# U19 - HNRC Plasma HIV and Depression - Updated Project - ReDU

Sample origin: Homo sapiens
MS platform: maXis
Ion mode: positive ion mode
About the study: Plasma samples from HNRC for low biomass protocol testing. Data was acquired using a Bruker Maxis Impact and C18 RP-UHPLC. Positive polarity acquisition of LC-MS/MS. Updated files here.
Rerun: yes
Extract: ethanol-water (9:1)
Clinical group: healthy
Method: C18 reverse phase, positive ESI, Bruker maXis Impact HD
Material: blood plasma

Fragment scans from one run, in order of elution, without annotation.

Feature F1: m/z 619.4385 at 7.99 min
[269.939, 2.8%]; [289.946, 2.4%]; [331.955, 5.7%]; [333.952, 2.3%]; [351.961, 3.4%]; [393.972, 9.8%]; [395.968, 2.2%]; [413.979, 6.7%]; [415.973, 6.0%]; [455.989, 10.0%]; [457.984, 2.5%]; [475.994, 7.8%]; [477.991, 17.5%]; [540.007, 53.3%]; [541.006, 5.6%]; [558.019, 16.4%]; [619.439, 100.0%]

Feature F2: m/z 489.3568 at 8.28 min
[123.115, 3.5%]; [131.089, 4.6%]; [135.116, 7.3%]; [149.131, 3.2%]; [153.128, 12.9%]; [161.131, 3.5%]; [171.138, 5.3%]; [275.203, 4.9%]; [299.211, 3.0%]; [342.256, 2.9%]; [411.322, 3.0%]; [456.359, 3.2%]; [487.345, 21.7%]; [489.357, 100.0%]

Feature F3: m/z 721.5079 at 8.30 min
[719.124, 1.4%]; [719.451, 1.6%]; [721.508, 100.0%]

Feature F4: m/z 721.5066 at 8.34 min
[80.949, 2.3%]; [373.214, 2.9%]; [719.423, 2.4%]; [721.506, 100.0%]

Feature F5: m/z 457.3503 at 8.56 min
[123.041, 5.4%]; [319.260, 5.5%]; [401.341, 7.5%]; [455.337, 11.8%]; [457.352, 100.0%]

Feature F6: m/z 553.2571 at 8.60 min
[105.074, 4.3%]; [149.135, 4.6%]; [221.154, 17.1%]; [239.167, 5.2%]; [419.178, 5.8%]; [550.628, 29.9%]; [551.320, 4.1%]; [551.633, 9.0%]; [553.256, 100.0%]

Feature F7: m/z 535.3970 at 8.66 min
[111.044, 9.4%]; [133.100, 7.2%]; [135.117, 11.4%]; [147.116, 10.2%]; [161.132, 11.0%]; [221.153, 5.9%]; [239.177, 6.3%]; [263.203, 8.5%]; [339.251, 100.0%]; [340.256, 22.5%]; [373.277, 7.1%]; [391.289, 9.6%]; [499.378, 7.6%]; [501.301, 6.5%]; [501.381, 7.0%]; [533.315, 6.2%]; [533.379, 17.9%]; [535.395, 28.3%]

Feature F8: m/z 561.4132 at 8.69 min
[119.086, 4.5%]; [197.191, 4.9%]; [226.189, 3.6%]; [337.235, 16.6%]; [339.253, 15.1%]; [361.232, 4.2%]; [543.350, 3.8%]; [543.394, 4.2%]; [544.433, 3.6%]; [545.429, 3.8%]; [558.383, 3.8%]; [559.401, 46.7%]; [561.411, 100.0%]

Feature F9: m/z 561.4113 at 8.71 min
[165.093, 5.2%]; [281.173, 3.3%]; [337.237, 9.5%]; [338.235, 2.6%]; [340.255, 3.2%]; [361.234, 5.0%]; [397.240, 2.5%]; [529.310, 3.6%]; [543.400, 5.4%]; [544.401, 2.5%]; [558.393, 2.7%]; [559.337, 2.9%]; [559.394, 30.4%]; [561.413, 100.0%]

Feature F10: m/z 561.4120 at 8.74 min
[81.070, 2.2%]; [165.091, 2.7%]; [197.193, 2.2%]; [279.149, 2.6%]; [337.235, 4.9%]; [339.245, 6.7%]; [541.348, 2.2%]; [559.396, 16.6%]; [561.413, 100.0%]

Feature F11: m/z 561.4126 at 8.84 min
[203.020, 0.8%]; [221.115, 0.6%]; [281.175, 1.9%]; [283.188, 0.6%]; [337.235, 2.1%]; [338.239, 0.7%]; [339.249, 2.9%]; [517.440, 0.6%]; [525.308, 0.7%]; [543.403, 3.1%]; [558.384, 1.7%]; [559.130, 7.1%]; [559.403, 5.7%]; [561.413, 100.0%]

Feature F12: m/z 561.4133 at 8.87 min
[165.090, 4.8%]; [281.174, 5.2%]; [283.185, 6.6%]; [339.249, 10.6%]; [559.131, 85.3%]; [559.397, 8.4%]; [561.412, 100.0%]

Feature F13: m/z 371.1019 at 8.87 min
[73.048, 26.5%]; [97.103, 6.0%]; [149.045, 9.6%]; [167.059, 6.1%]; [266.998, 26.5%]; [267.998, 12.6%]; [268.983, 23.2%]; [270.983, 10.4%]; [281.051, 16.9%]; [282.052, 5.6%]; [283.034, 11.7%]; [285.009, 100.0%]; [286.009, 14.3%]; [287.007, 17.3%]; [299.058, 36.1%]; [300.060, 15.7%]; [355.068, 6.3%]; [368.425, 12.0%]

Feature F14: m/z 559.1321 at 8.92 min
[82.945, 3.9%]; [95.085, 4.5%]; [133.102, 5.6%]; [151.110, 3.9%]; [205.191, 5.7%]; [223.061, 6.2%]; [261.149, 4.5%]; [281.174, 19.5%]; [295.229, 4.4%]; [299.063, 4.4%]; [339.253, 9.6%]; [357.064, 10.8%]; [358.065, 4.0%]; [361.232, 5.4%]; [543.391, 4.2%]; [557.381, 12.8%]; [557.455, 8.7%]; [559.130, 100.0%]

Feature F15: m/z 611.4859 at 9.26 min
[123.123, 6.8%]; [135.117, 16.0%]; [161.139, 9.0%]; [175.113, 6.4%]; [185.133, 6.7%]; [201.165, 6.4%]; [245.226, 7.6%]; [277.216, 16.0%]; [278.218, 8.9%]; [279.233, 7.0%]; [295.228, 100.0%]; [296.229, 20.0%]; [335.221, 11.7%]; [337.237, 12.8%]; [385.240, 8.4%]; [521.429, 6.5%]; [539.448, 13.3%]; [595.478, 9.4%]

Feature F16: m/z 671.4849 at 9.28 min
[139.112, 4.8%]; [209.077, 3.9%]; [391.207, 4.8%]; [635.408, 5.2%]; [637.460, 7.9%]; [639.457, 7.1%]; [669.462, 8.4%]; [671.485, 100.0%]

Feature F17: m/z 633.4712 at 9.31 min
[123.044, 4.8%]; [131.086, 5.6%]; [242.845, 5.4%]; [335.222, 6.1%]; [465.387, 5.2%]; [613.439, 10.3%]; [615.468, 8.7%]; [630.470, 10.1%]; [631.403, 4.7%]; [631.453, 16.5%]; [633.470, 100.0%]

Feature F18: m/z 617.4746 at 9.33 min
[289.946, 7.7%]; [299.260, 6.5%]; [331.954, 14.7%]; [335.219, 9.8%]; [337.235, 11.2%]; [339.248, 6.7%]; [351.963, 5.1%]; [393.972, 19.5%]; [413.974, 12.2%]; [415.972, 13.0%]; [455.987, 21.2%]; [457.984, 6.3%]; [475.994, 20.5%]; [477.991, 33.1%]; [540.007, 100.0%]; [558.016, 27.8%]; [615.460, 60.0%]; [617.472, 71.8%]

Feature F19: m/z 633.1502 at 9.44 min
[223.065, 4.4%]; [224.063, 2.9%]; [225.061, 3.7%]; [268.998, 2.5%]; [281.051, 2.7%]; [285.008, 3.5%]; [286.013, 2.3%]; [287.008, 3.7%]; [299.064, 3.8%]; [300.064, 2.8%]; [301.061, 3.4%]; [355.068, 4.8%]; [356.073, 4.5%]; [357.068, 12.1%]; [358.067, 4.3%]; [361.027, 2.8%]; [373.101, 2.4%]; [633.150, 100.0%]

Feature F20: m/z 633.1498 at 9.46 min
[223.065, 5.5%]; [225.056, 3.0%]; [226.056, 1.8%]; [268.994, 1.7%]; [285.010, 4.6%]; [286.014, 2.1%]; [287.009, 3.2%]; [299.064, 4.2%]; [300.063, 2.1%]; [301.058, 4.3%]; [355.069, 6.0%]; [356.071, 4.6%]; [357.066, 11.6%]; [358.067, 2.0%]; [359.064, 2.2%]; [361.028, 2.6%]; [373.097, 2.5%]; [633.149, 100.0%]

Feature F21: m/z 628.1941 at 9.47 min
[167.056, 8.0%]; [223.064, 51.5%]; [224.070, 8.4%]; [225.045, 20.3%]; [266.999, 11.3%]; [281.050, 17.2%]; [285.010, 32.4%]; [286.013, 12.3%]; [299.063, 39.5%]; [341.017, 9.2%]; [355.070, 100.0%]; [356.071, 38.4%]; [357.069, 21.7%]; [359.030, 18.8%]; [360.030, 8.9%]; [371.105, 18.2%]; [372.105, 9.0%]; [429.091, 8.7%]

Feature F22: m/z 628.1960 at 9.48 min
[223.064, 45.6%]; [224.064, 13.1%]; [225.045, 30.2%]; [266.999, 16.7%]; [281.053, 20.0%]; [282.053, 9.7%]; [285.011, 52.9%]; [286.013, 9.9%]; [299.062, 51.1%]; [300.063, 14.7%]; [341.019, 9.1%]; [355.070, 100.0%]; [356.071, 42.0%]; [357.068, 32.4%]; [359.030, 29.2%]; [371.102, 21.4%]; [372.102, 12.5%]; [429.090, 12.7%]

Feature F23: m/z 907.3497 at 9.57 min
[119.085, 0.6%]; [515.199, 0.8%]; [886.365, 0.8%]; [887.381, 0.9%]; [907.349, 100.0%]

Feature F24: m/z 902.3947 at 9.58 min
[119.086, 28.5%]; [375.146, 6.3%]; [515.195, 6.1%]; [543.401, 6.2%]; [568.301, 11.1%]; [617.469, 5.7%]; [649.211, 11.2%]; [689.247, 13.3%]; [767.289, 16.8%]; [768.293, 24.6%]; [769.302, 5.7%]; [785.295, 6.5%]; [807.328, 24.9%]; [848.554, 7.9%]; [885.371, 100.0%]; [886.373, 50.5%]; [887.376, 11.2%]; [888.376, 9.1%]

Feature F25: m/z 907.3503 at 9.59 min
[119.086, 0.6%]; [515.193, 1.2%]; [739.382, 0.5%]; [768.284, 0.8%]; [886.374, 1.0%]; [887.378, 0.8%]; [907.350, 100.0%]

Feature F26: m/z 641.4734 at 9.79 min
[184.889, 5.0%]; [325.211, 8.5%]; [359.222, 12.1%]; [361.233, 100.0%]; [362.235, 12.7%]; [639.444, 7.6%]; [641.474, 65.8%]

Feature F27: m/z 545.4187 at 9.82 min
[121.102, 4.2%]; [190.906, 3.5%]; [263.161, 5.1%]; [265.179, 70.7%]; [266.183, 8.3%]; [267.187, 4.4%]; [321.239, 3.4%]; [494.003, 4.3%]; [543.371, 3.7%]; [545.419, 100.0%]

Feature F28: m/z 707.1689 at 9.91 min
[223.063, 5.3%]; [225.052, 3.0%]; [285.011, 5.2%]; [287.005, 3.5%]; [299.068, 3.1%]; [343.018, 2.9%]; [355.067, 6.9%]; [356.069, 5.4%]; [357.071, 14.6%]; [359.025, 2.8%]; [360.031, 2.8%]; [361.031, 5.5%]; [361.236, 2.8%]; [371.096, 4.0%]; [373.099, 3.4%]; [431.085, 3.3%]; [705.533, 9.3%]; [707.170, 100.0%]

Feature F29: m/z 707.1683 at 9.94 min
[223.065, 4.9%]; [225.044, 2.9%]; [285.011, 3.4%]; [287.008, 2.6%]; [299.064, 5.2%]; [300.064, 2.1%]; [301.061, 5.0%]; [355.072, 8.3%]; [356.070, 6.9%]; [357.070, 12.3%]; [358.068, 4.0%]; [359.029, 2.2%]; [360.032, 2.4%]; [361.028, 5.2%]; [372.102, 2.3%]; [373.099, 3.7%]; [431.090, 2.5%]; [707.168, 100.0%]

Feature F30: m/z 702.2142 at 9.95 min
[223.065, 37.5%]; [224.064, 8.3%]; [225.044, 18.1%]; [281.051, 14.0%]; [285.012, 24.8%]; [297.085, 9.1%]; [299.063, 40.2%]; [300.062, 10.7%]; [341.019, 15.7%]; [355.070, 100.0%]; [356.071, 29.7%]; [357.069, 18.9%]; [359.029, 41.9%]; [360.029, 13.4%]; [361.028, 9.1%]; [371.101, 23.7%]; [429.088, 19.1%]; [430.088, 8.9%]

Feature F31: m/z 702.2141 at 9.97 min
[167.057, 9.4%]; [223.064, 48.6%]; [225.043, 9.2%]; [281.051, 13.9%]; [285.011, 19.2%]; [286.012, 9.1%]; [297.084, 10.5%]; [299.062, 38.8%]; [300.064, 11.6%]; [341.020, 10.8%]; [355.070, 100.0%]; [356.073, 30.1%]; [357.067, 18.6%]; [359.030, 33.3%]; [360.028, 11.8%]; [371.102, 26.0%]; [372.101, 11.0%]; [429.088, 15.8%]

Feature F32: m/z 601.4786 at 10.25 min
[140.077, 5.5%]; [199.169, 5.6%]; [242.846, 8.6%]; [324.202, 8.0%]; [437.206, 5.4%]; [599.463, 9.4%]; [601.480, 100.0%]

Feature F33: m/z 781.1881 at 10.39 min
[223.064, 6.5%]; [285.012, 5.0%]; [299.064, 10.1%]; [300.065, 4.9%]; [301.063, 7.0%]; [355.070, 13.5%]; [356.070, 10.6%]; [357.069, 12.0%]; [358.069, 4.0%]; [359.029, 5.5%]; [360.028, 4.6%]; [361.025, 3.1%]; [371.102, 3.8%]; [372.101, 3.2%]; [373.101, 4.8%]; [430.090, 3.6%]; [431.087, 3.9%]; [781.187, 100.0%]

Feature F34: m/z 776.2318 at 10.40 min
[149.045, 11.2%]; [223.063, 28.2%]; [225.045, 9.8%]; [281.053, 15.6%]; [285.010, 18.7%]; [297.083, 10.5%]; [299.062, 44.1%]; [300.064, 12.2%]; [341.019, 13.4%]; [355.071, 100.0%]; [356.071, 37.5%]; [357.069, 19.8%]; [359.030, 34.5%]; [360.030, 9.2%]; [371.102, 30.4%]; [372.103, 12.6%]; [429.089, 23.1%]; [445.118, 9.8%]

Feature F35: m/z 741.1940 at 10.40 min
[147.065, 13.8%]; [149.045, 26.8%]; [167.056, 26.7%]; [221.085, 11.4%]; [225.043, 20.7%]; [239.094, 29.7%]; [281.051, 38.6%]; [285.008, 11.4%]; [299.062, 100.0%]; [300.064, 33.0%]; [301.060, 17.9%]; [341.018, 15.2%]; [344.976, 12.2%]; [355.069, 23.2%]; [359.029, 46.5%]; [360.030, 18.0%]; [361.027, 12.6%]; [415.037, 30.4%]

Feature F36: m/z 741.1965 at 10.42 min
[147.066, 15.6%]; [149.046, 28.1%]; [167.056, 38.4%]; [221.085, 16.8%]; [225.043, 24.8%]; [239.096, 37.9%]; [240.096, 11.6%]; [281.051, 32.6%]; [285.010, 18.5%]; [299.063, 100.0%]; [300.062, 28.2%]; [301.063, 11.4%]; [341.018, 22.9%]; [344.975, 16.4%]; [355.070, 26.4%]; [359.030, 47.9%]; [360.030, 19.9%]; [415.037, 22.3%]

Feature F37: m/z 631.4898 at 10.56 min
[285.014, 4.7%]; [299.061, 8.7%]; [300.061, 6.9%]; [353.268, 14.8%]; [355.069, 13.3%]; [356.070, 8.3%]; [359.034, 4.5%]; [613.484, 4.5%]; [629.377, 5.8%]; [631.493, 100.0%]

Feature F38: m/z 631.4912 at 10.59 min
[109.099, 1.8%]; [111.078, 1.6%]; [190.902, 2.6%]; [223.067, 1.6%]; [281.054, 2.0%]; [282.055, 1.7%]; [285.012, 3.7%]; [299.064, 2.2%]; [335.261, 1.8%]; [356.068, 3.7%]; [357.070, 1.8%]; [629.484, 1.8%]; [631.491, 100.0%]

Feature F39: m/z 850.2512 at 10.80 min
[223.063, 21.1%]; [225.044, 7.9%]; [281.051, 10.4%]; [285.011, 16.8%]; [297.082, 9.4%]; [299.063, 33.4%]; [300.065, 8.3%]; [341.019, 13.8%]; [355.070, 100.0%]; [356.071, 26.4%]; [357.070, 19.8%]; [359.031, 26.7%]; [360.030, 12.0%]; [371.102, 44.2%]; [372.105, 10.1%]; [373.096, 9.8%]; [429.088, 21.3%]; [445.121, 8.6%]

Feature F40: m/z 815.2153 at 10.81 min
[149.046, 12.3%]; [167.056, 12.1%]; [221.085, 18.8%]; [225.041, 13.0%]; [239.094, 33.3%]; [240.097, 11.4%]; [281.051, 17.1%]; [285.011, 28.6%]; [299.062, 63.0%]; [300.064, 15.5%]; [301.060, 13.6%]; [341.016, 11.9%]; [355.070, 100.0%]; [356.072, 31.6%]; [357.068, 10.1%]; [359.031, 31.3%]; [415.039, 21.0%]; [418.993, 10.1%]

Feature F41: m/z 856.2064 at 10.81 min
[223.065, 16.8%]; [285.010, 11.6%]; [299.064, 13.7%]; [301.064, 15.7%]; [355.070, 42.4%]; [356.070, 49.4%]; [357.067, 65.2%]; [358.069, 21.1%]; [359.029, 17.4%]; [360.028, 13.6%]; [361.024, 14.4%]; [371.105, 14.0%]; [372.103, 17.6%]; [373.100, 17.4%]; [429.090, 12.2%]; [431.086, 15.6%]; [432.087, 11.5%]; [856.206, 100.0%]

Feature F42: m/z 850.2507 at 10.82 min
[149.045, 7.5%]; [223.065, 21.0%]; [281.052, 10.2%]; [285.011, 15.1%]; [299.063, 31.3%]; [300.065, 7.6%]; [341.019, 10.2%]; [355.071, 100.0%]; [356.071, 32.5%]; [357.069, 19.0%]; [359.030, 31.5%]; [360.030, 10.9%]; [371.102, 37.6%]; [372.103, 12.5%]; [373.093, 9.3%]; [429.089, 22.2%]; [430.090, 9.5%]; [445.120, 11.0%]

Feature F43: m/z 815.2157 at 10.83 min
[149.046, 22.0%]; [167.056, 20.9%]; [221.085, 22.9%]; [225.044, 12.1%]; [239.096, 41.0%]; [267.000, 9.3%]; [281.052, 23.3%]; [285.010, 21.8%]; [299.062, 58.3%]; [300.064, 17.6%]; [341.019, 9.9%]; [344.977, 7.7%]; [355.070, 100.0%]; [356.071, 36.0%]; [357.066, 16.8%]; [359.029, 29.0%]; [415.036, 16.1%]; [429.091, 9.1%]

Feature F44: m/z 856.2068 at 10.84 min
[223.065, 14.6%]; [285.011, 13.8%]; [299.064, 26.5%]; [300.064, 16.8%]; [301.062, 19.6%]; [355.071, 49.6%]; [356.071, 49.2%]; [357.070, 64.9%]; [358.068, 31.7%]; [359.028, 15.4%]; [360.031, 13.5%]; [361.027, 23.1%]; [371.101, 14.7%]; [372.101, 16.6%]; [373.101, 17.2%]; [374.102, 11.1%]; [431.086, 16.6%]; [856.204, 100.0%]

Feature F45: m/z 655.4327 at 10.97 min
[231.098, 5.8%]; [365.168, 5.9%]; [367.178, 5.1%]; [445.274, 18.8%]; [460.295, 69.8%]; [461.304, 27.4%]; [462.305, 9.9%]; [478.308, 5.1%]; [655.436, 100.0%]

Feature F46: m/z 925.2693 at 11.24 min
[223.064, 20.0%]; [281.052, 10.5%]; [285.010, 17.5%]; [297.081, 10.8%]; [299.062, 27.9%]; [341.019, 12.6%]; [355.071, 100.0%]; [356.069, 35.5%]; [357.067, 16.5%]; [359.030, 34.8%]; [360.028, 9.8%]; [371.101, 50.5%]; [372.102, 20.7%]; [373.097, 10.7%]; [429.088, 35.1%]; [430.089, 17.0%]; [431.089, 10.7%]; [445.121, 16.6%]

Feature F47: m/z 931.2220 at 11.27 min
[223.066, 12.3%]; [285.010, 11.0%]; [287.009, 12.3%]; [299.063, 19.2%]; [355.070, 34.3%]; [356.073, 35.1%]; [357.068, 56.2%]; [358.070, 25.2%]; [359.030, 13.2%]; [359.069, 12.5%]; [361.028, 16.9%]; [371.099, 15.8%]; [372.101, 13.6%]; [373.101, 24.1%]; [430.092, 14.1%]; [431.090, 20.9%]; [929.223, 100.0%]; [931.222, 72.6%]

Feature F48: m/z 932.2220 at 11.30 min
[150.045, 6.2%]; [300.060, 5.8%]; [301.062, 10.1%]; [355.069, 10.7%]; [356.072, 10.4%]; [357.071, 25.7%]; [358.072, 23.0%]; [359.033, 6.2%]; [359.071, 9.7%]; [361.032, 12.1%]; [372.097, 11.2%]; [373.099, 10.4%]; [374.102, 7.8%]; [430.085, 6.8%]; [431.093, 10.9%]; [929.223, 69.0%]; [930.226, 100.0%]; [932.221, 53.9%]

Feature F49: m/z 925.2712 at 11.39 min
[223.064, 22.0%]; [281.052, 11.8%]; [285.011, 9.1%]; [299.064, 30.2%]; [300.065, 10.4%]; [301.062, 8.2%]; [355.069, 100.0%]; [356.072, 31.8%]; [357.075, 16.0%]; [359.030, 48.3%]; [360.032, 10.2%]; [361.030, 10.9%]; [371.104, 33.7%]; [373.105, 13.3%]; [429.090, 24.6%]; [430.092, 14.1%]; [431.087, 7.8%]; [445.120, 18.8%]

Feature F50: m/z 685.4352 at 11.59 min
[123.043, 0.8%]; [685.436, 100.0%]

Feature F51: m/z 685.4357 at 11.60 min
[685.314, 0.9%]; [685.436, 100.0%]

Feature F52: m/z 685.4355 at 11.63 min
[685.435, 100.0%]

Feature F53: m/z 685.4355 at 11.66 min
[685.436, 100.0%]

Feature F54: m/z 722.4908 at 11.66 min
[495.268, 8.5%]; [551.328, 10.7%]; [607.391, 7.2%]; [663.452, 5.8%]; [685.436, 100.0%]; [686.438, 23.3%]

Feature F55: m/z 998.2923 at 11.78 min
[167.056, 13.0%]; [223.065, 12.0%]; [281.050, 17.2%]; [299.063, 32.0%]; [300.061, 10.8%]; [301.062, 9.3%]; [355.071, 100.0%]; [356.072, 39.9%]; [357.069, 20.7%]; [359.028, 29.7%]; [360.034, 12.9%]; [371.101, 77.1%]; [372.103, 30.0%]; [373.097, 23.0%]; [429.090, 33.8%]; [430.087, 16.5%]; [445.122, 25.7%]; [503.110, 11.2%]

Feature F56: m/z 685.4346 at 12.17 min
[80.949, 5.8%]; [158.965, 5.4%]; [176.065, 4.5%]; [216.921, 6.6%]; [226.955, 5.4%]; [279.124, 4.5%]; [683.423, 5.0%]; [683.648, 8.3%]; [685.437, 100.0%]

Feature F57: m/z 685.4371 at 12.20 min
[176.066, 5.1%]; [216.921, 8.7%]; [226.951, 8.0%]; [393.257, 5.5%]; [683.446, 13.0%]; [683.633, 5.8%]; [685.437, 100.0%]

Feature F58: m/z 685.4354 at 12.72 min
[64.977, 4.4%]; [132.988, 7.2%]; [158.966, 14.2%]; [175.036, 9.4%]; [189.050, 5.0%]; [216.921, 6.9%]; [225.009, 4.7%]; [226.952, 15.3%]; [683.415, 4.6%]; [683.621, 4.6%]; [685.433, 100.0%]

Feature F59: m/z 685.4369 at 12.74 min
[90.978, 16.6%]; [135.005, 6.0%]; [156.988, 10.4%]; [158.964, 6.7%]; [191.025, 5.1%]; [200.955, 5.6%]; [201.060, 5.9%]; [205.043, 6.0%]; [216.922, 14.1%]; [218.921, 5.8%]; [226.954, 20.2%]; [313.064, 4.9%]; [683.336, 7.0%]; [685.436, 100.0%]

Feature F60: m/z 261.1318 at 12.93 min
[132.988, 4.9%]; [151.115, 5.5%]; [161.095, 6.3%]; [164.109, 4.7%]; [259.117, 12.8%]; [261.132, 100.0%]

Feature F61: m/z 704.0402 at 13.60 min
[602.034, 5.3%]; [622.010, 5.3%]; [644.010, 100.0%]; [645.015, 12.0%]

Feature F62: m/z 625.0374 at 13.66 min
[477.990, 4.1%]; [540.006, 11.4%]; [622.029, 100.0%]; [623.032, 18.9%]

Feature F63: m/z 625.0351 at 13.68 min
[477.990, 4.8%]; [540.007, 12.0%]; [622.029, 100.0%]; [623.031, 20.3%]

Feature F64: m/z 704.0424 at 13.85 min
[602.024, 14.4%]; [644.009, 100.0%]; [645.014, 16.4%]; [646.008, 5.8%]
